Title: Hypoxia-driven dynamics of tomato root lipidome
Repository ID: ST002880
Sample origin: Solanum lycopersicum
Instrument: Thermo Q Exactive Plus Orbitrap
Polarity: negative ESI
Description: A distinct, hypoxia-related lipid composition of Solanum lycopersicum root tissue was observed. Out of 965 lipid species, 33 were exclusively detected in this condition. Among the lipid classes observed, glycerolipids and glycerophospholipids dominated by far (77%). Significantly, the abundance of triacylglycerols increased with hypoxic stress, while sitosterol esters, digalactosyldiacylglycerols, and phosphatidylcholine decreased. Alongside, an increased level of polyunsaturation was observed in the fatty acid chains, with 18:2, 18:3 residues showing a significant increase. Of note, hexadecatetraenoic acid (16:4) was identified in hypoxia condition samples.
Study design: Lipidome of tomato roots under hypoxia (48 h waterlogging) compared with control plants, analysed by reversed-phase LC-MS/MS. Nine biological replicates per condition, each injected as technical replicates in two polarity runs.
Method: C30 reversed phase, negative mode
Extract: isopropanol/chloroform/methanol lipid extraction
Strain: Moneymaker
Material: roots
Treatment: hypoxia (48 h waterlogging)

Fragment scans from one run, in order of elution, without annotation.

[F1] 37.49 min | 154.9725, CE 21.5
58.9898|10
60.9856|25
68.9942|16
70.9894|4
70.9936|6
101.0368|2
111.0801|3
112.9841|100
119.9459|2
154.9721|2

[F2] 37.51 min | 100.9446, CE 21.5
53.0203|2
83.0033|2
100.9445|100

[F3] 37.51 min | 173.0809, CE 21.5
59.0120|6
67.9885|7
78.9532|7
100.0733|6
111.0801|62
112.9839|11
173.0808|100

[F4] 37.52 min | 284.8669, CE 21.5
67.9337|3
112.9840|12
158.8892|8
252.8767|100
284.8666|3

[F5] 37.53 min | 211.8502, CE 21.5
118.9225|16
120.0116|3
168.8668|3
179.8584|100
180.8584|39
211.8487|16

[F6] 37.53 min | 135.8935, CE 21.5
50.0028|7
53.0739|6
100.1211|6
135.8935|100

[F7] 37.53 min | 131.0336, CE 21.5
63.8940|18
78.9965|22
81.1110|20
85.0645|25
87.0434|75
94.0125|21
99.9241|71
113.9248|100
131.0335|22

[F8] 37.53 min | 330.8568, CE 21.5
71.1988|14
71.2034|19
71.2066|13
92.3879|6
104.5873|7
108.4269|6
114.1737|7
147.5463|6
161.4204|7
182.3335|7
203.6081|7
233.6212|7
239.8181|9
240.8251|100

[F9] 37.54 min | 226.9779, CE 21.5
68.9942|9
112.9841|100

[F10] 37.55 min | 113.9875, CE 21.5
57.0330|5
59.0487|6
68.9942|100
69.9975|80
97.9297|5
113.9876|15

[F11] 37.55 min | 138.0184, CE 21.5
69.8958|3
96.9584|4
108.0200|11
138.0183|100

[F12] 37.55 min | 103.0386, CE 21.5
57.0331|100
59.0486|30
85.0749|5
103.0383|17

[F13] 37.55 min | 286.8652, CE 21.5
112.9840|11
150.8882|6
160.8875|13
219.0782|4
254.8752|100
286.8661|6

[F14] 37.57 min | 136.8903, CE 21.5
70.9194|11
93.0330|9
93.0443|4
104.9472|2
136.8904|100

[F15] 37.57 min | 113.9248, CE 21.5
57.0330|4
59.0486|5
68.9942|100
69.9975|90
70.8970|9
70.9013|3
97.9298|5
113.9248|37

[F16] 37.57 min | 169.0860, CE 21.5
71.0486|9
125.0601|7
125.0959|100
127.0735|5
169.0860|37

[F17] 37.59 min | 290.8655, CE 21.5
71.0222|3
71.0263|2
112.9843|2
164.8879|10
258.8755|100
258.9039|2
290.8661|3

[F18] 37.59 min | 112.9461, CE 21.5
68.9942|100

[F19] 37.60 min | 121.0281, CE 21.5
94.0280|5
96.1193|3
121.0281|100

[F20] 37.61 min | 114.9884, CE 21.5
68.9942|100
82.0135|6
97.9299|19
99.9243|98
111.8599|6
114.9887|13

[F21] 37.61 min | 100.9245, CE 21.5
99.9243|30
100.9244|50
100.9320|100
100.9445|51

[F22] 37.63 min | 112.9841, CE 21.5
59.0487|2
68.9942|100
112.9842|10

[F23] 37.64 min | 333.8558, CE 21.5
56.2635|5
58.4075|6
70.7802|29
127.3090|6
243.8237|100

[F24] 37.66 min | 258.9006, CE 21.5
69.9096|3
99.9238|5
164.8880|28
200.8581|100

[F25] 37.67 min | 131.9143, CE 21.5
69.0967|51
69.1009|32
99.9243|17
100.9321|6
115.9193|100

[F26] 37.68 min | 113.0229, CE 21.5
59.0487|2
68.9942|100

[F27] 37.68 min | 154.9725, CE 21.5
58.9898|9
60.9856|24
68.9942|18
70.9904|9
111.0800|3
112.9841|100
154.9726|3

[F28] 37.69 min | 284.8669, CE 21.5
112.9841|13
158.8894|9
252.8769|100
284.8661|4

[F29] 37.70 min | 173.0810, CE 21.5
59.0825|5
78.9530|11
93.9193|7
111.0801|51
112.0701|6
112.9842|14
131.9509|7
156.8941|9
173.0809|100

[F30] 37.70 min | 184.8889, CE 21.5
86.9050|8
140.8985|85
141.0909|39
156.8935|100
184.8886|17
